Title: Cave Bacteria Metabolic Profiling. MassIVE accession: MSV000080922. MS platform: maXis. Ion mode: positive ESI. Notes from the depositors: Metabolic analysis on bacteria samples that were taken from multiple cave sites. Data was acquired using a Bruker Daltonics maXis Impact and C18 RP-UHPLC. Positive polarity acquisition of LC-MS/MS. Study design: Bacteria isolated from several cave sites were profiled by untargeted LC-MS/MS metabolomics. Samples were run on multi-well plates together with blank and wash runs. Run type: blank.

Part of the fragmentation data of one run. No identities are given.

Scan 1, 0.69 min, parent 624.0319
m_z: [622.028,540.005,558.016,477.990,393.969]
I: [100,17,7,6,5]

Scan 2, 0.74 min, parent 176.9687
m_z: [116.007,101.006,106.999,125.012,137.003,146.009,97.997,117.004,120.004,108.995,107.995,102.952,118.002,110.016,116.137,90.984,148.003,91.983,110.990,134.957,100.940,114.885]
I: [100,48,40,30,21,18,17,13,12,10,10,10,9,8,8,7,7,7,7,7,6,6]

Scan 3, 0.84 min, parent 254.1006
m_z: [134.958,150.953,132.960,168.963,196.960,159.015,102.933,179.909,161.890,90.955,183.003,152.968,188.123,112.056,138.954,67.053,175.981,162.974,178.950,204.974,125.099,172.100]
I: [100,22,15,13,11,9,9,8,8,8,8,8,8,7,7,7,7,7,7,7,7,7]

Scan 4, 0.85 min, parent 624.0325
m_z: [622.030,540.003,477.989,558.017]
I: [100,15,5,4]

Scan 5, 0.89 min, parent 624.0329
m_z: [622.029,540.006,477.992]
I: [100,12,6]

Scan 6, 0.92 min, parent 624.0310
m_z: [622.029,540.006,477.988,558.014,475.990,393.969]
I: [100,15,7,5,4,4]

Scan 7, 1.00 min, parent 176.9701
m_z: [116.007,101.007,146.007,125.013,107.001,117.005,97.994,138.963,118.003,99.993,102.954,137.004,108.996,126.008,120.001,69.957,122.063,137.072,124.964,82.984,118.947,140.010]
I: [100,40,36,23,19,17,15,12,12,12,11,9,8,8,8,7,7,7,6,6,6,6]

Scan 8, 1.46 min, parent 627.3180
m_z: [627.320,569.315,172.100,624.031,254.096,254.150,263.098,611.334,565.404,129.100,404.463,432.100,268.162,387.225,284.104,541.046,625.043,493.123,513.669,110.072,342.175,472.133]
I: [100,6,5,4,4,3,3,3,3,2,2,2,2,2,2,2,2,2,2,2,2,2]

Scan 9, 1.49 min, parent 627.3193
m_z: [627.318,100.075,569.315,194.075,625.031,625.326,185.090,488.389,341.962,384.979,376.049,624.032,361.189,458.979,147.073,318.703,325.130,523.591,163.081,417.202,625.291,229.102]
I: [100,15,14,12,11,11,10,10,10,9,9,9,8,8,8,8,8,8,8,8,8,8]

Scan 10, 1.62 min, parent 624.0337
m_z: [622.028,540.006,477.988,393.971,558.012]
I: [100,14,6,5,4]

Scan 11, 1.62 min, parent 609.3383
m_z: [609.339,393.291,607.330,607.370,268.109,191.769,311.228,607.248,388.176,544.088,531.788,492.122,190.091,229.163,600.585,195.095,512.295,134.093,255.035,366.147,164.970,209.052]
I: [100,27,25,17,17,17,16,16,16,15,15,14,14,14,14,14,14,14,14,14,13,13]

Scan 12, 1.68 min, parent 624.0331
m_z: [622.029,540.005,477.987,558.015]
I: [100,15,7,5]

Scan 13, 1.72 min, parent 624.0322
m_z: [622.029,540.007,477.990,558.015,475.992]
I: [100,17,6,6,4]

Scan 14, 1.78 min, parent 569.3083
m_z: [569.310,241.089,133.086,237.149,341.143,247.142,311.150,147.039,235.136,303.117,195.081,272.072,460.090,101.061,178.056,193.129,362.164,510.272,131.089,211.956,208.067,310.243]
I: [100,28,25,21,21,21,19,19,19,17,17,17,16,16,16,16,16,16,15,15,15,15]

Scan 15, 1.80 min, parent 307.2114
m_z: [137.010,152.946,153.003,121.014,171.015,138.009,170.955,155.021,154.999,188.970,122.996,154.005,206.108,118.997,120.002,305.163,138.985,129.101,123.014,239.115,275.120,139.035]
I: [100,62,56,49,46,42,35,29,25,25,21,19,18,16,16,15,15,14,14,14,14,13]

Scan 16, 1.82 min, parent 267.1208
m_z: [142.951,144.947,146.946,145.951,127.928,193.013,265.177,203.029,188.939,201.099,225.080,131.924,162.960,175.117,121.979,124.054,132.939,185.047,132.960,220.069,141.127,180.981]
I: [100,98,61,27,23,22,20,19,17,17,16,16,16,14,14,14,14,14,14,13,13,13]

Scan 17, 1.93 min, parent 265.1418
m_z: [142.950,225.150,144.949,188.937,165.092,186.940,183.102,168.092,247.169,99.045,204.955,136.064,159.112,234.204,151.113,160.051,158.077,149.097,213.092,122.085,152.061,169.880]
I: [100,37,33,30,21,19,18,16,16,14,14,13,13,13,12,12,12,12,12,12,12,12]

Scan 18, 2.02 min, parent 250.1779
m_z: [153.893,204.177,172.170,122.079,182.082,136.086,248.236,188.931,150.106,159.077,197.166,119.086,137.097,105.075,163.114,231.139,135.054,148.991,173.901,93.073,121.973,148.082]
I: [100,92,88,85,83,82,78,73,71,69,67,65,65,62,62,62,60,58,58,57,55,55]

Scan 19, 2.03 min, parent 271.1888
m_z: [254.249,146.948,100.077,271.191,255.252,256.269,107.088,213.127,195.073,165.128,195.140,188.936,223.981,95.048,106.086,133.101,171.115,85.081,201.096,176.987,185.049,201.130]
I: [100,38,26,24,21,20,16,13,12,11,11,10,10,10,10,9,9,8,8,8,8,8]

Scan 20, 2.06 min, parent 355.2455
m_z: [355.245,327.187,161.122,254.962,247.133,180.083,140.066,186.032,308.366,295.189,353.152,187.107,216.024,281.123,351.049,144.094,131.088,141.087,188.107,237.115,257.951,149.064]
I: [100,12,9,8,8,7,7,7,7,7,7,7,7,6,6,6,6,6,6,6,6,6]

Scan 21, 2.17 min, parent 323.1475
m_z: [323.147,251.125,321.200,123.117,171.120,280.257,186.925,252.128,117.950,186.985,255.105,243.097,264.127,201.051,126.090,202.047,221.203,250.935,97.100,241.191,272.220,137.097]
I: [100,27,3,2,2,2,2,2,2,2,2,2,2,2,2,2,2,2,2,2,2,2]

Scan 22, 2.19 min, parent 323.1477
m_z: [323.147,251.126,252.129,321.233]
I: [100,48,5,2]

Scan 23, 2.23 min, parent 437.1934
m_z: [437.192,240.083,434.305,317.166,285.145,310.019,254.119,172.096,301.159,311.095,141.132,373.252,149.129,177.092,435.260,421.360,281.146,150.077,305.106,310.191,421.289,229.136]
I: [100,16,14,14,13,12,12,12,12,12,12,12,11,11,11,11,11,11,10,10,10,10]

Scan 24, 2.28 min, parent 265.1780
m_z: [196.061,224.092,197.067,186.115,150.058,178.049,165.091,142.952,152.069,133.100,190.100,144.949,147.042,97.069,105.071,147.114,218.190,116.008,135.126,136.110,143.094,188.115]
I: [100,22,19,14,11,10,10,9,8,7,7,7,6,6,6,6,6,6,6,6,6,6]

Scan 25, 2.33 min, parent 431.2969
m_z: [431.298,311.293,312.297,373.232,330.961,233.149,157.048,151.085,325.139,95.088,312.102,318.143,134.954,273.076,321.243,137.955,149.158,325.327,149.096,187.087,249.065,121.066]
I: [100,22,9,4,4,3,3,3,3,3,3,3,3,3,3,3,3,3,3,3,3,3]

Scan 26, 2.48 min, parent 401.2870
m_z: [401.287,283.264,284.261,296.292,311.291,167.991,282.280,343.155,399.249,203.179,341.360,310.283,177.158,337.927,149.023,142.090,339.171,357.192,381.283,283.033,366.166,219.153]
I: [100,40,7,5,5,5,4,4,4,4,4,3,3,3,3,3,3,3,3,3,3,3]

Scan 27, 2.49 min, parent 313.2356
m_z: [313.236,297.188,241.122,237.131,229.121,227.105,215.116,165.129,179.146,296.335,123.117,255.133,195.067,193.196,156.113,212.173,185.102,294.313,147.116,177.115,222.141,139.038]
I: [100,34,32,30,21,15,14,13,12,11,11,11,11,10,10,10,10,10,9,9,9,9]

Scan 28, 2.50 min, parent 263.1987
m_z: [184.101,185.104,168.079,129.067,91.059,105.070,232.089,149.131,153.129,215.178,220.125,93.068,121.026,125.057,171.116,245.119,146.094,261.131,155.956,160.087,167.980,233.095]
I: [100,37,22,18,15,15,14,13,13,12,12,11,11,11,11,11,11,11,10,10,10,10]

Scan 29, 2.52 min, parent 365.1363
m_z: [365.136,230.982,363.251,196.977,214.987,212.973,178.965,241.122,200.969,266.997,198.991,237.127,232.998,233.994,319.221,223.114,231.981,349.266,255.139,234.979,198.957,271.214]
I: [100,36,31,30,27,19,18,17,16,15,15,14,13,13,13,12,12,12,11,10,9,9]

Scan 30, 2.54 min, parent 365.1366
m_z: [365.134,214.986,363.278,363.249,230.985,196.976,182.957,243.097,248.996,233.001,301.255,349.272,234.976,212.969,135.117,178.966,325.216,218.987,180.983,189.120,324.330,185.098]
I: [100,39,23,19,17,15,14,14,14,12,12,11,11,11,11,10,10,10,9,9,9,9]
